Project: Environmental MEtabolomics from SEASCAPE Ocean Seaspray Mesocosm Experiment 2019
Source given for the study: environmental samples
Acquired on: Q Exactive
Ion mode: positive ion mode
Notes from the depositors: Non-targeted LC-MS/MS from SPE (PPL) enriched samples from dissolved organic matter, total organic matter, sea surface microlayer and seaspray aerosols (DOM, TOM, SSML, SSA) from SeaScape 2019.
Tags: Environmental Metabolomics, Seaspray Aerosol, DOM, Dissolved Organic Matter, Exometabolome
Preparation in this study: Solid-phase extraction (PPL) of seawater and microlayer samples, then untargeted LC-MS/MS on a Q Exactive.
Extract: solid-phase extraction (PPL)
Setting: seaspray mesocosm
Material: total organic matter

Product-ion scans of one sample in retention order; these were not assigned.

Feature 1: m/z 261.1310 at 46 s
m/z, rel. int.
260.165, 3
261.131, 100
261.165, 10
261.198, 5

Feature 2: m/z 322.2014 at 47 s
m/z, rel. int.
123.104, 1
164.143, 1
192.176, 1
278.213, 1
303.134, 1
304.159, 1
304.194, 1
322.204, 100

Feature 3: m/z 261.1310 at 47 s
m/z, rel. int.
261.131, 100
261.163, 4

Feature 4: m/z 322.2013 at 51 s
m/z, rel. int.
304.157, 1
304.193, 1
322.204, 100

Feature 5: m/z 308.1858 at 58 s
m/z, rel. int.
59.912, 2
68.948, 3
100.050, 3
114.902, 2
119.895, 2
120.884, 3
134.869, 2
147.965, 2
152.021, 2
152.845, 2
175.048, 2
196.960, 2
205.963, 3
248.294, 3
271.822, 3
308.188, 100

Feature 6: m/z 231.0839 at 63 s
m/z, rel. int.
50.968, 1
53.083, 1
53.982, 1
61.089, 1
74.059, 1
80.980, 1
169.884, 1
185.132, 1
188.106, 1
199.057, 2
203.081, 1
213.068, 1
214.123, 1
216.091, 1
231.084, 100

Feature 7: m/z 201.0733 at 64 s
m/z, rel. int.
74.057, 2
76.106, 1
119.942, 1
119.997, 1
173.097, 3
173.133, 2
177.070, 5
184.098, 3
201.074, 100

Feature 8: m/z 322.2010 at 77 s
m/z, rel. int.
58.083, 1
64.987, 1
75.087, 1
84.081, 1
140.951, 1
141.862, 1
142.044, 1
149.184, 1
181.224, 1
183.039, 1
230.084, 1
248.130, 1
258.113, 1
264.296, 1
276.087, 1
276.127, 1
277.123, 1
290.163, 1
304.083, 2
304.128, 2
304.161, 2
304.195, 1
305.116, 1
322.205, 100

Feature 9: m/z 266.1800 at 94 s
m/z, rel. int.
61.998, 17
65.987, 18
66.901, 19
80.023, 17
128.017, 18
135.919, 21
136.061, 43
138.858, 18
181.121, 20
188.056, 100
192.102, 27
198.112, 85
206.067, 47
206.155, 23
220.097, 53
220.134, 45
222.184, 39
238.108, 32
248.091, 94
248.128, 99
248.165, 36

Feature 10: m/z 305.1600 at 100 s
m/z, rel. int.
66.916, 1
80.948, 1
88.944, 1
117.893, 1
124.075, 1
155.074, 1
161.043, 1
199.112, 1
216.103, 1
255.077, 1
259.109, 2
259.771, 1
269.926, 1
273.088, 1
273.124, 2
277.120, 1
287.101, 3
287.139, 2
287.178, 1
305.158, 100

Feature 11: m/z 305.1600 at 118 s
m/z, rel. int.
50.906, 1
59.997, 1
61.920, 1
136.075, 1
150.090, 1
187.075, 1
224.888, 1
259.107, 2
259.146, 1
261.126, 1
263.104, 1
265.064, 1
273.124, 2
287.103, 3
287.140, 3
288.089, 1
292.076, 1
305.156, 100

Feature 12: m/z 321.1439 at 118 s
m/z, rel. int.
88.049, 32
94.976, 30
125.059, 31
138.055, 38
177.998, 32
209.243, 37
234.076, 40
236.978, 32
248.128, 70
276.087, 56
276.126, 65
277.121, 58
278.212, 33
304.121, 100
304.152, 38
304.192, 81
305.118, 46

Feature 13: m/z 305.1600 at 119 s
m/z, rel. int.
63.937, 1
89.111, 1
97.025, 1
127.035, 1
142.903, 1
175.040, 1
185.098, 1
251.937, 1
255.116, 1
259.108, 2
259.146, 1
261.084, 1
261.123, 1
261.160, 1
269.094, 1
273.125, 2
277.119, 1
287.104, 2
287.141, 2
305.157, 100

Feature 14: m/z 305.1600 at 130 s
m/z, rel. int.
140.127, 1
161.011, 1
188.107, 1
214.255, 1
216.098, 1
245.093, 1
259.108, 1
259.145, 2
261.121, 1
273.123, 2
287.102, 1
287.138, 2
288.158, 1
305.157, 100

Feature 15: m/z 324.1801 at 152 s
m/z, rel. int.
55.046, 8
90.890, 7
133.980, 9
145.037, 7
145.918, 8
147.964, 7
152.071, 8
195.863, 8
197.223, 9
198.973, 8
201.090, 11
201.107, 7
207.113, 9
212.762, 9
218.118, 14
234.113, 9
236.155, 9
237.089, 9
246.114, 10
261.124, 19
262.108, 22
262.902, 8
263.140, 10
265.120, 15
269.172, 8
271.039, 7
279.133, 42
280.119, 26
289.120, 24
293.112, 19
301.966, 9
307.095, 18
307.131, 100
307.167, 18
308.113, 13

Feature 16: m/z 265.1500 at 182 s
m/z, rel. int.
72.081, 5
76.925, 2
119.879, 2
123.164, 2
131.145, 2
150.092, 4
150.969, 2
153.912, 2
161.967, 2
176.108, 3
178.123, 3
192.102, 4
201.092, 2
205.062, 2
206.119, 5
219.116, 11
219.151, 9
220.098, 5
221.131, 4
229.098, 19
229.134, 6
233.094, 6
233.130, 5
237.125, 5
247.109, 63
247.144, 100
248.094, 6

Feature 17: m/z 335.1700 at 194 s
m/z, rel. int.
243.110, 1
244.097, 1
246.113, 1
257.093, 1
261.124, 1
271.108, 1
272.092, 1
273.123, 1
275.104, 1
275.140, 1
289.119, 2
291.136, 1
303.133, 4
307.133, 1
317.116, 2
317.152, 3
318.101, 1
335.167, 100

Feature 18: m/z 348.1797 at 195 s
m/z, rel. int.
71.997, 12
82.035, 12
88.083, 10
91.970, 11
92.073, 11
113.024, 18
118.963, 11
123.081, 19
131.163, 11
149.929, 11
165.084, 10
187.075, 12
205.888, 12
213.091, 13
220.752, 11
229.087, 13
243.102, 18
260.831, 11
265.097, 11
275.142, 18
287.138, 19
289.081, 12
289.116, 12
291.142, 23
303.098, 11
303.134, 50
304.118, 17
305.150, 23
313.121, 21
317.116, 29
317.150, 36
331.130, 100
331.166, 55

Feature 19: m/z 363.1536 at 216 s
m/z, rel. int.
77.956, 16
107.905, 14
108.984, 15
124.076, 14
140.112, 15
164.071, 21
169.098, 28
185.095, 16
188.915, 14
195.076, 37
201.134, 15
216.104, 16
225.742, 16
225.759, 15
229.822, 14
272.092, 14
274.109, 30
274.146, 17
286.111, 15
300.127, 29
300.161, 18
304.121, 17
304.157, 17
314.177, 35
318.102, 23
318.138, 57
318.172, 18
332.186, 100
336.046, 16
346.134, 87
346.172, 46
346.205, 43
347.164, 27

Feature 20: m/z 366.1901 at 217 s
m/z, rel. int.
53.000, 11
77.073, 10
124.077, 13
132.996, 10
136.076, 11
160.178, 15
187.075, 18
207.114, 20
212.012, 11
212.029, 12
213.986, 11
222.113, 16
241.121, 13
246.114, 19
257.081, 12
259.976, 12
277.155, 11
289.119, 29
303.104, 12
303.135, 44
304.084, 11
305.153, 12
307.132, 30
308.110, 13
317.118, 25
318.133, 17
321.111, 19
321.148, 46
322.133, 17
331.096, 11
331.134, 21
335.128, 30
335.162, 15
349.105, 25
349.144, 100
349.181, 43

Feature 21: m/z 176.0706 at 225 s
m/z, rel. int.
130.029, 26
130.064, 1
133.028, 5
133.064, 1
148.039, 62
148.075, 3
176.073, 100

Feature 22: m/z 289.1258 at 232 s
m/z, rel. int.
215.108, 1
229.135, 1
243.103, 1
243.114, 1
245.129, 1
257.128, 10
261.122, 1
271.108, 8
271.148, 1
289.126, 100

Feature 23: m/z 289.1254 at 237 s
m/z, rel. int.
86.097, 1
176.093, 1
183.081, 1
197.097, 1
215.108, 1
229.100, 1
229.134, 1
243.114, 1
245.130, 2
257.091, 1
257.128, 16
261.125, 1
271.076, 1
271.108, 12
271.146, 1
289.126, 100

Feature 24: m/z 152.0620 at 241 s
m/z, rel. int.
110.060, 1
124.076, 1
152.062, 100

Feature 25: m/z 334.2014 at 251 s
m/z, rel. int.
133.164, 1
190.123, 1
215.128, 1
228.066, 1
232.057, 1
242.083, 1
244.096, 1
244.134, 1
246.113, 1
252.923, 1
270.114, 1
270.149, 1
274.107, 1
288.123, 2
289.119, 1
298.148, 1
298.178, 1
306.098, 1
306.134, 1
316.085, 1
316.121, 2
316.159, 2
316.189, 2
317.117, 1
317.151, 1
332.204, 1
334.203, 100

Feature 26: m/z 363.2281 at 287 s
m/z, rel. int.
95.085, 6
102.055, 3
105.070, 18
109.101, 6
118.050, 10
119.085, 9
121.065, 2
133.101, 1
135.081, 1
145.101, 5
169.102, 2
173.097, 2
183.117, 1
185.133, 2
201.164, 3
211.148, 4
217.159, 3
227.144, 2
229.158, 11
245.154, 6
246.186, 5
287.141, 2
289.118, 2
301.193, 1
303.135, 2
317.111, 2
317.150, 3
319.202, 45
327.132, 1
331.131, 3
331.168, 2
345.109, 2
345.148, 5
345.184, 1
345.215, 3
363.233, 100

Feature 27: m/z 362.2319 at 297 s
m/z, rel. int.
95.083, 4
105.067, 19
105.074, 8
109.098, 7
109.106, 4
118.047, 11
118.056, 4
119.083, 11
119.091, 3
121.061, 4
145.098, 7
157.098, 3
169.098, 4
185.129, 3
199.109, 3
201.161, 3
211.149, 6
217.156, 3
229.159, 14
245.153, 6
246.186, 10
285.085, 3
289.112, 3
299.098, 3
303.134, 6
313.118, 3
317.111, 4
317.146, 5
318.134, 4
319.202, 100
331.130, 8
331.168, 3
345.107, 7
345.146, 14
345.183, 4
345.218, 15

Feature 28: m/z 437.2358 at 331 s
m/z, rel. int.
436.216, 10
437.161, 4
437.185, 4
437.236, 100

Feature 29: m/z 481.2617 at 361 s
m/z, rel. int.
437.238, 1
481.262, 100

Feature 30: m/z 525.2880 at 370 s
m/z, rel. int.
467.259, 100

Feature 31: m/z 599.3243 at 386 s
m/z, rel. int.
599.205, 6
599.249, 11
599.346, 100

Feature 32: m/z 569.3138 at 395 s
m/z, rel. int.
101.060, 100

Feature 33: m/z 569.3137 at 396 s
m/z, rel. int.
101.060, 100

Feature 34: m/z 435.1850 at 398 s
m/z, rel. int.
113.107, 2
114.091, 10
208.181, 1
209.165, 17
226.191, 8
321.265, 2
322.249, 22
339.276, 3
377.178, 46
378.181, 4
435.183, 100

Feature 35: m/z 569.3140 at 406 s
m/z, rel. int.
101.060, 100

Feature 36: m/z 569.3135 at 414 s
m/z, rel. int.
569.203, 5
569.246, 13
569.334, 100
569.425, 4

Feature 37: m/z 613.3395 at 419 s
m/z, rel. int.
101.060, 100

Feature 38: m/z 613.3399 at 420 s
m/z, rel. int.
612.323, 2
613.216, 5
613.262, 11
613.361, 100
613.464, 3

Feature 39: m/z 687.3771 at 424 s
m/z, rel. int.
230.251, 100

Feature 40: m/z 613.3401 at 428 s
m/z, rel. int.
612.341, 4
613.216, 5
613.262, 11
613.360, 100
